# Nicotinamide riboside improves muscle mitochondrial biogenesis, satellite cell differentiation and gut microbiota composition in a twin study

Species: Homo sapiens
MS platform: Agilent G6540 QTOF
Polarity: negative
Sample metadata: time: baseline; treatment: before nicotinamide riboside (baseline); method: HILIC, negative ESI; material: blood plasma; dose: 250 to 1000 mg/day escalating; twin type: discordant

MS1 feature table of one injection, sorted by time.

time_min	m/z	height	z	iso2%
0.50	693.004	1.2e3	-	-
0.50	610.999	1.2e3	-	-
0.50	588.997	1.0e3	-	-
0.50	937.009	1.0e3	-	-
0.50	841.004	1.0e3	-	-
0.50	919.005	8.5e2	-	-
0.51	364.991	1.2e3	-	-
0.51	404.992	1.1e3	-	-
0.51	837.003	1.1e3	-	-
0.51	789.001	1.1e3	-	-
0.51	873.000	9.2e2	-	-
0.51	955.000	8.9e2	-	-
0.52	729.001	1.1e3	-	-
0.52	819.004	9.6e2	-	-
0.53	895.014	8.7e2	-	-
0.55	332.995	1.2e3	-	-
0.56	957.010	9.0e2	-	-
0.56	803.008	9.0e2	-	-
0.56	849.007	8.8e2	-	-
0.57	843.005	1.1e3	-	-
0.57	975.016	1.0e3	-	-
0.58	703.003	1.0e3	-	-
0.59	256.989	1.2e3	-	-
0.59	658.996	1.0e3	-	-
0.59	869.008	9.1e2	-	-
0.60	697.007	9.8e2	-	-
0.61	426.987	1.3e3	-	-
0.61	520.995	1.2e3	-	-
0.61	588.997	1.1e3	-	-
0.62	899.007	8.2e2	-	-
0.63	455.001	1.2e3	-	-
0.63	863.000	9.8e2	-	-
0.63	801.002	8.9e2	-	-
0.64	417.002	1.1e3	-	-
0.64	558.989	1.0e3	-	-
0.65	476.991	1.3e3	-	-
0.65	322.996	1.3e3	-	-
0.65	572.994	1.3e3	-	-
0.65	697.000	1.2e3	-	-
0.65	867.002	1.1e3	-	-
0.65	925.012	1.0e3	-	-
0.66	644.998	1.3e3	-	-
0.66	448.996	1.3e3	-	-
0.66	551.003	1.3e3	-	-
0.66	379.000	1.2e3	-	-
0.66	611.003	1.2e3	-	-
0.66	461.000	1.1e3	-	-
0.66	749.002	1.1e3	-	-
0.66	718.998	9.8e2	-	-
0.66	763.008	9.8e2	-	-
0.66	283.001	9.7e2	-	-
0.66	410.991	9.3e2	-	-
0.66	246.996	8.5e2	-	-
0.66	815.010	8.3e2	-	-
0.67	392.995	1.3e3	-	-
0.67	404.999	1.3e3	-	-
0.67	639.004	1.2e3	-	-
0.67	613.004	1.2e3	-	-
0.67	744.997	1.0e3	-	-
0.67	788.999	1.0e3	-	-
0.67	767.005	9.8e2	-	-
0.67	715.003	9.7e2	-	-
0.67	206.990	9.4e2	-	-
0.67	741.006	9.2e2	-	-
0.67	781.008	9.1e2	-	-
0.68	354.997	1.3e3	-	-
0.68	581.000	1.3e3	-	-
0.68	228.991	1.2e3	-	-
0.68	380.997	1.2e3	-	-
0.68	575.002	1.1e3	-	-
0.68	266.991	1.1e3	-	-
0.68	330.991	1.1e3	-	-
0.68	709.009	1.0e3	-	-
0.68	723.002	9.5e2	-	-
0.69	306.995	1.3e3	-	-
0.69	362.995	1.2e3	-	-
0.69	478.995	1.2e3	-	-
0.69	558.998	1.2e3	-	-
0.69	312.992	1.2e3	-	-
0.69	342.991	1.2e3	-	-
0.69	328.996	1.2e3	-	-
0.69	594.998	1.1e3	-	-
0.69	621.003	1.1e3	-	-
0.69	236.994	1.0e3	-	-
0.69	941.012	8.7e2	-	-
0.70	496.997	1.3e3	-	-
0.70	593.004	1.2e3	-	-
0.70	398.996	1.2e3	-	-
0.70	224.996	1.1e3	-	-
0.70	819.010	9.7e2	-	-
0.70	282.996	9.2e2	-	-
0.71	412.997	1.3e3	-	-
0.71	683.011	1.2e3	-	-
0.71	573.002	1.2e3	-	-
0.71	272.996	9.3e2	-	-
0.71	612.998	9.0e2	-	-
0.72	378.994	8.6e2	-	-
0.73	392.990	1.3e3	-	-
0.73	424.993	1.3e3	-	-
0.73	712.999	1.1e3	-	-
